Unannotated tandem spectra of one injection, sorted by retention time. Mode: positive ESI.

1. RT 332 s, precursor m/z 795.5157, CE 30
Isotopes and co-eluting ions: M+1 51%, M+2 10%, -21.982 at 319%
strong, over 25%: 198.9750 795.5151
medium, 5 to 25%: 216.9860 315.2274 451.2209 525.2625
weak, up to 5%: 176.9933 503.2758

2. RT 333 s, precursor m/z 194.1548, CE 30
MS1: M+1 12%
strong, over 25%: 194.1546
weak, up to 5%: 98.0603 104.0706 135.0446

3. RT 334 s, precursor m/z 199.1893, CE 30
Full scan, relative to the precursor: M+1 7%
strong, over 25%: 199.1894
weak, up to 5%: 74.0965 83.0857

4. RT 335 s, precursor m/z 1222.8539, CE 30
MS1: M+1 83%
strong, over 25%: 1222.8525
medium, 5 to 25%: 563.2303
weak, up to 5%: 132.8817 219.1753 675.3555 731.4167

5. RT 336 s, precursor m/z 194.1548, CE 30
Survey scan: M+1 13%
strong, over 25%: 194.1547
weak, up to 5%: 98.0604 135.0446

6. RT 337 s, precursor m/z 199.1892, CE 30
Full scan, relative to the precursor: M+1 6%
strong, over 25%: 199.1894
weak, up to 5%: 74.0966 100.0760

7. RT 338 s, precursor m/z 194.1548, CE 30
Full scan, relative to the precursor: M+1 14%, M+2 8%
strong, over 25%: 194.1546
weak, up to 5%: 98.0602 135.0445

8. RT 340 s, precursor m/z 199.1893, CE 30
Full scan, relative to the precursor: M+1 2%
strong, over 25%: 199.1894
weak, up to 5%: 74.0966 196.5347

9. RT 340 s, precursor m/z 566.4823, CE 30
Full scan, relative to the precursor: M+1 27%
strong, over 25%: 566.4824
weak, up to 5%: 90.9770 158.9652 226.9522

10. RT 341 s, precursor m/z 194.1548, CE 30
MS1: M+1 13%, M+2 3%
strong, over 25%: 194.1546
weak, up to 5%: 98.0603 135.0445

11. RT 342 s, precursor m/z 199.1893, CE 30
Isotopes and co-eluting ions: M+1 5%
strong, over 25%: 199.1894
weak, up to 5%: 74.0967

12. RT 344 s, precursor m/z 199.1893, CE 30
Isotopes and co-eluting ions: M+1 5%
strong, over 25%: 199.1894
weak, up to 5%: 74.0965

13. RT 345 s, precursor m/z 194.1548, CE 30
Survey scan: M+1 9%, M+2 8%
strong, over 25%: 194.1546
weak, up to 5%: 98.0604 135.0446

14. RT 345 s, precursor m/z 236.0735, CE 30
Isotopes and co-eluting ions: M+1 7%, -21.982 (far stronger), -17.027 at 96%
strong, over 25%: 104.0709 219.0483
medium, 5 to 25%: 95.0500 141.0012 171.1202 200.8981 236.0730
weak, up to 5%: 174.8510

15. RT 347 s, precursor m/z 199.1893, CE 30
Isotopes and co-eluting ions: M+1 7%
strong, over 25%: 199.1894
weak, up to 5%: 74.0966 83.0857

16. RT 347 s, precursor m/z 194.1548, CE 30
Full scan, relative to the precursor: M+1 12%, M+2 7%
strong, over 25%: 194.1547
weak, up to 5%: 98.0603 135.0445

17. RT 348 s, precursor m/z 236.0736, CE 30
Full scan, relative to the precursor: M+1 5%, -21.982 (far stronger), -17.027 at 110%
strong, over 25%: 104.0710 141.0011 219.0484
medium, 5 to 25%: 200.9058 219.0707 236.0727
weak, up to 5%: 72.8882 72.8933 92.8628

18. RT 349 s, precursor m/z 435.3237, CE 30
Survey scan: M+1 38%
strong, over 25%: 95.5199 116.1726 118.8858 120.9474 145.6128 202.5445

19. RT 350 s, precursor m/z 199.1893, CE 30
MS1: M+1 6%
strong, over 25%: 199.1893
weak, up to 5%: 74.0965 83.0855 111.1171

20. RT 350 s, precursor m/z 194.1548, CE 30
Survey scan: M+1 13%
strong, over 25%: 194.1546
weak, up to 5%: 98.0603 135.0446

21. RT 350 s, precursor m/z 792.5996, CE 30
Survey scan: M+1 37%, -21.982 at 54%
strong, over 25%: 792.5986
weak, up to 5%: 88.0627 198.1416 482.3130

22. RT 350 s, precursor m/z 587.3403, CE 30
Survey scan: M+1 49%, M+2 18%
strong, over 25%: 587.3397
weak, up to 5%: 229.9401 359.2371 376.4252

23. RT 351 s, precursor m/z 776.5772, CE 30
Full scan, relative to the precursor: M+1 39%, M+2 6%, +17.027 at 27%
strong, over 25%: 102.1281

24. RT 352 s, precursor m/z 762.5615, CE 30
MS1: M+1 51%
strong, over 25%: 88.1124

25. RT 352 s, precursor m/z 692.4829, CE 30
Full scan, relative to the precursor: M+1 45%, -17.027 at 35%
strong, over 25%: 451.2047 507.2676 563.3295 619.3939 675.4561

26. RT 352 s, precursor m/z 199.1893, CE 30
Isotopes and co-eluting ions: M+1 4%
strong, over 25%: 199.1894
weak, up to 5%: 74.0965

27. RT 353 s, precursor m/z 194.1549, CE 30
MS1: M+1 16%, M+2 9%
strong, over 25%: 194.1547
weak, up to 5%: 98.0604 135.0446

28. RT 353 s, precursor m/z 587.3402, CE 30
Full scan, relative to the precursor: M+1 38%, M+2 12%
strong, over 25%: 587.3400
weak, up to 5%: 146.8291 146.8398 201.0529

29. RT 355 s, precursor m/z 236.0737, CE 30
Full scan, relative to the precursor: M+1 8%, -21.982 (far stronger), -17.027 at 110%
strong, over 25%: 104.0708 141.0007 219.0481
medium, 5 to 25%: 95.0494 236.0736

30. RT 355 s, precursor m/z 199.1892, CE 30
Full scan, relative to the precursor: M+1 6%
strong, over 25%: 199.1893
weak, up to 5%: 74.0966

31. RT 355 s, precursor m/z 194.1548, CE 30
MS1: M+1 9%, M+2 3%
strong, over 25%: 194.1547
weak, up to 5%: 98.0602 135.0445

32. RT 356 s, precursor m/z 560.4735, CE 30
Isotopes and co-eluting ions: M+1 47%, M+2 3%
strong, over 25%: 74.0742 97.0969 191.8923 225.0000 302.7594

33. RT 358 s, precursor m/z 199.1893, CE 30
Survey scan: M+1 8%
strong, over 25%: 199.1894
weak, up to 5%: 74.0965 100.0760

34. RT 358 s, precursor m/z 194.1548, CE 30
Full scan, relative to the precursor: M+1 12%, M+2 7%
strong, over 25%: 194.1547
weak, up to 5%: 98.0603 135.0443

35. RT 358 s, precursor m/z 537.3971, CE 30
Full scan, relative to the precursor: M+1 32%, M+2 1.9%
strong, over 25%: 281.2961 282.2804 537.3972
medium, 5 to 25%: 254.2488 299.3068 310.3123

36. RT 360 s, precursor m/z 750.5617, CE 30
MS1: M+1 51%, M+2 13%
strong, over 25%: 88.1124

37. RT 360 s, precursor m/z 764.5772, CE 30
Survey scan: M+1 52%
strong, over 25%: 102.1281

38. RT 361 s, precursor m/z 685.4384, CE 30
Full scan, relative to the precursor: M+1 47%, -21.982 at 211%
strong, over 25%: 685.4376
weak, up to 5%: 670.4133

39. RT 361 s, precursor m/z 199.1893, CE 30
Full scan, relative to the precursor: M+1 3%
strong, over 25%: 199.1894
weak, up to 5%: 74.0966

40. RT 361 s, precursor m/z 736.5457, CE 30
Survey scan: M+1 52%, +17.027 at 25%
strong, over 25%: 74.0967
medium, 5 to 25%: 495.2675 551.3300 607.3936 663.4568
weak, up to 5%: 439.2050

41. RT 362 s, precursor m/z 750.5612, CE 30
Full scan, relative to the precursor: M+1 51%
strong, over 25%: 88.1124

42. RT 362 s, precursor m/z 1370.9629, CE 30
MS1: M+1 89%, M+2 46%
strong, over 25%: 439.2048 495.2676 551.3306 607.3933 663.4563
medium, 5 to 25%: 383.1416 708.5136

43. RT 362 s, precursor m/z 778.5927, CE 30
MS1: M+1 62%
strong, over 25%: 116.1438
medium, 5 to 25%: 74.0967

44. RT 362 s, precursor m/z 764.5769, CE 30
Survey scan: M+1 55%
strong, over 25%: 102.1281

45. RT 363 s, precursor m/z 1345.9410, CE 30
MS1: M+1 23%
strong, over 25%: 440.2083 495.2676 496.2711 497.2738 552.3339 553.3365 608.3965 609.4002 664.4595 665.4628

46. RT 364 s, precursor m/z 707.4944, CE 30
strong, over 25%: 439.2063 440.2068 495.2685 496.2703 551.3285 552.3331 607.3912 608.3969 663.4552 664.4605

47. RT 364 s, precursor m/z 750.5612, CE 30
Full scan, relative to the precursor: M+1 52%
strong, over 25%: 88.1124

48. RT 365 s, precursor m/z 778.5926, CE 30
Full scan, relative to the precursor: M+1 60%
strong, over 25%: 116.1438
medium, 5 to 25%: 74.0967

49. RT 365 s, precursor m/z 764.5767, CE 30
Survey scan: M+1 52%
strong, over 25%: 102.1281

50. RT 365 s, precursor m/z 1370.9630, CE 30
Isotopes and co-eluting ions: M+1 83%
strong, over 25%: 439.2048 495.2674 551.3304 607.3931 663.4561
medium, 5 to 25%: 383.1423 708.5139

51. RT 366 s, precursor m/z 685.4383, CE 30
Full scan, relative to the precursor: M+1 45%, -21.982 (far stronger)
strong, over 25%: 685.4380
weak, up to 5%: 670.4124

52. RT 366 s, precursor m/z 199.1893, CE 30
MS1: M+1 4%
strong, over 25%: 199.1895
weak, up to 5%: 74.0965

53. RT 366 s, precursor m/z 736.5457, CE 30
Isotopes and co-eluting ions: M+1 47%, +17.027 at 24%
strong, over 25%: 74.0967
medium, 5 to 25%: 439.2043 495.2675 551.3301 607.3928 663.4550

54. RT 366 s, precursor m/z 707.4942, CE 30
strong, over 25%: 439.2021 495.2670 496.2697 551.3290 607.3898 663.4518 664.4525 707.4940
medium, 5 to 25%: 552.3331 608.3943

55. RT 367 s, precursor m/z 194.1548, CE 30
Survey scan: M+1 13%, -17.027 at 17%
strong, over 25%: 194.1547
weak, up to 5%: 98.0603 135.0445

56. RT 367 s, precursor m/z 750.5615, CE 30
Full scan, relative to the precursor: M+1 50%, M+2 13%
strong, over 25%: 88.1124

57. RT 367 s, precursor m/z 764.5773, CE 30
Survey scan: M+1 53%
strong, over 25%: 102.1281

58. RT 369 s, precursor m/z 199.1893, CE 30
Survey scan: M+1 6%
strong, over 25%: 199.1895
weak, up to 5%: 74.0967

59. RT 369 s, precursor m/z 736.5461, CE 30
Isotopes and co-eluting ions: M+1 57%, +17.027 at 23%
strong, over 25%: 74.0967
medium, 5 to 25%: 495.2656 607.3897 663.4553

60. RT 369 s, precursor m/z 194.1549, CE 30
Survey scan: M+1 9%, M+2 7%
strong, over 25%: 194.1547
weak, up to 5%: 98.0603 135.0445

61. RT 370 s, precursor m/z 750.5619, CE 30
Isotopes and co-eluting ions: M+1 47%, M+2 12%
strong, over 25%: 88.1124

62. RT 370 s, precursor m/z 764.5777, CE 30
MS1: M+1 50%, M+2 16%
strong, over 25%: 102.1281

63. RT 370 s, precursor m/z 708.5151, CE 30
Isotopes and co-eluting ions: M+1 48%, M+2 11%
strong, over 25%: 439.2049 495.2676 551.3304 607.3936 663.4568
medium, 5 to 25%: 383.1423

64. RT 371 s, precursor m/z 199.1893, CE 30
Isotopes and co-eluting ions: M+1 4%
strong, over 25%: 199.1894
weak, up to 5%: 74.0967

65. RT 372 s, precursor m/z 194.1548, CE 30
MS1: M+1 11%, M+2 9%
strong, over 25%: 194.1546
weak, up to 5%: 98.0602 135.0445

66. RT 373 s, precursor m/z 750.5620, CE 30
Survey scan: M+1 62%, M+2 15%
strong, over 25%: 88.1124

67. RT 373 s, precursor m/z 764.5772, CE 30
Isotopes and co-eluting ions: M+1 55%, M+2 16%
strong, over 25%: 102.1281
weak, up to 5%: 184.0747

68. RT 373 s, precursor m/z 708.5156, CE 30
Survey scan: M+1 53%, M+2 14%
strong, over 25%: 439.2063 495.2679 551.3311 607.3934 663.4557
medium, 5 to 25%: 383.1407

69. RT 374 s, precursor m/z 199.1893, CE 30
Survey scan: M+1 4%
strong, over 25%: 199.1894
weak, up to 5%: 74.0965 83.0857 84.0891 100.0757

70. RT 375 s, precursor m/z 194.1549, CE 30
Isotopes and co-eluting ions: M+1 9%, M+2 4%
strong, over 25%: 194.1547
weak, up to 5%: 98.0603 135.0445

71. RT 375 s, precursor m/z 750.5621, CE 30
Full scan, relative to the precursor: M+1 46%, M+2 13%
strong, over 25%: 88.1124

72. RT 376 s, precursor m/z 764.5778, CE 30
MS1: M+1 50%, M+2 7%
strong, over 25%: 102.1281

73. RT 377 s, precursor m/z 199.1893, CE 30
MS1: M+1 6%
strong, over 25%: 199.1894
weak, up to 5%: 74.0966

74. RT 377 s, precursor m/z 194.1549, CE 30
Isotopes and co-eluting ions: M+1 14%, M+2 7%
strong, over 25%: 194.1546
weak, up to 5%: 135.0444

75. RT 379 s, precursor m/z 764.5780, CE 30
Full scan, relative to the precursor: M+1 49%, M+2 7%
strong, over 25%: 102.1281

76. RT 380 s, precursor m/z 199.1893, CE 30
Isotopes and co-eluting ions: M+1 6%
strong, over 25%: 199.1894
weak, up to 5%: 74.0967 83.0857

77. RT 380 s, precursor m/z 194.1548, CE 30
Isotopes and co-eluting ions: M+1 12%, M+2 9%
strong, over 25%: 194.1547
weak, up to 5%: 98.0602 135.0446

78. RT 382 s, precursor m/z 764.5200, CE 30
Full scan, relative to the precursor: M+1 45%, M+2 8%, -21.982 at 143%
strong, over 25%: 102.1281 764.5203
medium, 5 to 25%: 124.9379 167.9804 185.9910 315.2278 429.2384 451.2221 494.2635
weak, up to 5%: 721.4744

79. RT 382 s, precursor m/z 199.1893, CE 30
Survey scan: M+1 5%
strong, over 25%: 199.1895
weak, up to 5%: 74.0966 83.0859

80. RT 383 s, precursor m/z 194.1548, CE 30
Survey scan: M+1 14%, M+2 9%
strong, over 25%: 194.1547
weak, up to 5%: 98.0603 135.0445

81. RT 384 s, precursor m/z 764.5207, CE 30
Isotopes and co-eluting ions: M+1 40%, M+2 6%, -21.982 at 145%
strong, over 25%: 102.1280 764.5203
medium, 5 to 25%: 124.9373 167.9805 185.9912 315.2268 429.2382 451.2206 494.2643
weak, up to 5%: 84.9432

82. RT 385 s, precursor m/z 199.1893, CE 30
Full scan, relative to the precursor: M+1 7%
strong, over 25%: 199.1894
weak, up to 5%: 74.0966

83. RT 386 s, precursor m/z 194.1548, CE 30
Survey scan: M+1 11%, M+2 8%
strong, over 25%: 194.1547
weak, up to 5%: 84.0449 98.0602 135.0443

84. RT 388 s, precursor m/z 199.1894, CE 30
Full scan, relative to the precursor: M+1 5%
strong, over 25%: 199.1895
weak, up to 5%: 74.0968

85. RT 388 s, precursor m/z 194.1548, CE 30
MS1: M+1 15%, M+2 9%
strong, over 25%: 194.1547
weak, up to 5%: 98.0601 135.0446

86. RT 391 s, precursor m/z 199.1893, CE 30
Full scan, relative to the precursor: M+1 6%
strong, over 25%: 199.1894
weak, up to 5%: 74.0966

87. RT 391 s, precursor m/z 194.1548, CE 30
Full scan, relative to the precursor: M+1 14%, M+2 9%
strong, over 25%: 194.1546
weak, up to 5%: 98.0603 135.0444

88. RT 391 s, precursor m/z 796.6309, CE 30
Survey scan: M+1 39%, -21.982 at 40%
strong, over 25%: 796.6305
weak, up to 5%: 145.1653 199.1485 277.2195 449.1597 534.5857

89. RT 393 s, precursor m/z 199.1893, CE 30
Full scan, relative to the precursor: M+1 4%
strong, over 25%: 199.1894
weak, up to 5%: 74.0966

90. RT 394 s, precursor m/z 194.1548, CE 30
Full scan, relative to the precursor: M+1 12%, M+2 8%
strong, over 25%: 194.1547
weak, up to 5%: 98.0603 135.0446

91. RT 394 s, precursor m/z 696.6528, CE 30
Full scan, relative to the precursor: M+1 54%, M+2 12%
strong, over 25%: 311.2954 696.6524

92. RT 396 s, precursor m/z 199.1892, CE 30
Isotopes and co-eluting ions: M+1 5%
strong, over 25%: 199.1894
weak, up to 5%: 74.0964 83.0855

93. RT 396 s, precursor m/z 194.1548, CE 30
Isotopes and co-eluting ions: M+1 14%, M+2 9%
strong, over 25%: 194.1546
weak, up to 5%: 98.0602 135.0443

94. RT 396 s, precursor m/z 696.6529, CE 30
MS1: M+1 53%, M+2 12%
strong, over 25%: 311.2954 696.6520

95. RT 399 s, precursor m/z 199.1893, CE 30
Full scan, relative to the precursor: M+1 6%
strong, over 25%: 199.1894
weak, up to 5%: 74.0967 84.0892 111.1171

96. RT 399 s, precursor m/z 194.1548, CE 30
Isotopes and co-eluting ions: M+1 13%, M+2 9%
strong, over 25%: 194.1546
weak, up to 5%: 98.0603 135.0444

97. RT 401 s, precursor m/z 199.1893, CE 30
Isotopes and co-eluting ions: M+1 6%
strong, over 25%: 199.1895
weak, up to 5%: 74.0966 100.0760

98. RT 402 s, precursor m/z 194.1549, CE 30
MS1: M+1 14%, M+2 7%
strong, over 25%: 194.1546
weak, up to 5%: 98.0603 135.0446

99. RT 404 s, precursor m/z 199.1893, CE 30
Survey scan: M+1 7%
strong, over 25%: 199.1894
weak, up to 5%: 74.0965

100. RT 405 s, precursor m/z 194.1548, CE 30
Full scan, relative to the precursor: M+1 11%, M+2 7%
strong, over 25%: 194.1547
weak, up to 5%: 98.0602 135.0445

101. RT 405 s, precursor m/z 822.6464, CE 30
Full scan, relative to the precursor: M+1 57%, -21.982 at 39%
strong, over 25%: 822.6461
weak, up to 5%: 244.0916 278.9134 484.3322

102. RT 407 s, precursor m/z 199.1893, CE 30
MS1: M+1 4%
strong, over 25%: 199.1895
weak, up to 5%: 74.0966

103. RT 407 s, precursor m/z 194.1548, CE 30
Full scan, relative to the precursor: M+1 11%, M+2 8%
strong, over 25%: 194.1547
weak, up to 5%: 98.0603 135.0444

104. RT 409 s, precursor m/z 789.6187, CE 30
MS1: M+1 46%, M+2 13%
strong, over 25%: 789.6185
weak, up to 5%: 85.9025 131.0455 152.1288 184.0741 678.4007

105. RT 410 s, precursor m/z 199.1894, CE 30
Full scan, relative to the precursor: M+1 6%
strong, over 25%: 199.1895
weak, up to 5%: 74.0966 83.0857

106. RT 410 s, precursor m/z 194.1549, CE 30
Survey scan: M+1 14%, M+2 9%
strong, over 25%: 194.1548
weak, up to 5%: 98.0604 135.0445

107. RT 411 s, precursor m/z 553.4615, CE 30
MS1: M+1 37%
strong, over 25%: 553.4611
weak, up to 5%: 314.6985

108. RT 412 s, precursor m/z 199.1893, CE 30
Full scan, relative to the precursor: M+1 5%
strong, over 25%: 199.1895
weak, up to 5%: 74.0967 83.0856 197.0316

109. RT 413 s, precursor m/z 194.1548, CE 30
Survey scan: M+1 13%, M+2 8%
strong, over 25%: 194.1547
weak, up to 5%: 98.0603 135.0444

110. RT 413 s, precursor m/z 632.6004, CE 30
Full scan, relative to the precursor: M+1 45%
strong, over 25%: 102.1282
medium, 5 to 25%: 85.1015

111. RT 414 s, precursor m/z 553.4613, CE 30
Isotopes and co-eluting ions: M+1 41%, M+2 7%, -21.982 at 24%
strong, over 25%: 553.4611
weak, up to 5%: 138.3585

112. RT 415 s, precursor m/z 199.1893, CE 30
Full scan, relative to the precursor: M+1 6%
strong, over 25%: 199.1894
weak, up to 5%: 74.0969 83.0857 84.0892

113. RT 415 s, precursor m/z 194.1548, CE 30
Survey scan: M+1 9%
strong, over 25%: 194.1547
weak, up to 5%: 98.0602 135.0448

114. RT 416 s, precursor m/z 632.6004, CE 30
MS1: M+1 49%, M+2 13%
strong, over 25%: 102.1281
medium, 5 to 25%: 85.1015

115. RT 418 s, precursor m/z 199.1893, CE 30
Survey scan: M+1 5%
strong, over 25%: 199.1894
weak, up to 5%: 74.0966 83.0856 111.1173

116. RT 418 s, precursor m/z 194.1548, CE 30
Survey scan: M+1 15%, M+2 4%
strong, over 25%: 194.1547
weak, up to 5%: 98.0603 135.0444

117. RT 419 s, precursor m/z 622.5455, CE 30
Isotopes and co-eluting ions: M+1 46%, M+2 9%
strong, over 25%: 622.5452
weak, up to 5%: 330.3073 352.2905

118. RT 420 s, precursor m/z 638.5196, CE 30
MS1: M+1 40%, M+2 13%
strong, over 25%: 72.9506 162.7719 201.0559

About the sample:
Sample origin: Homo sapiens
Acquired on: Thermo Q Exactive Plus Orbitrap
Material: jejunum lumen supernatant
Time: time point 13
Method: CSH, positive mode
Run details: factor: Time point 13
Study: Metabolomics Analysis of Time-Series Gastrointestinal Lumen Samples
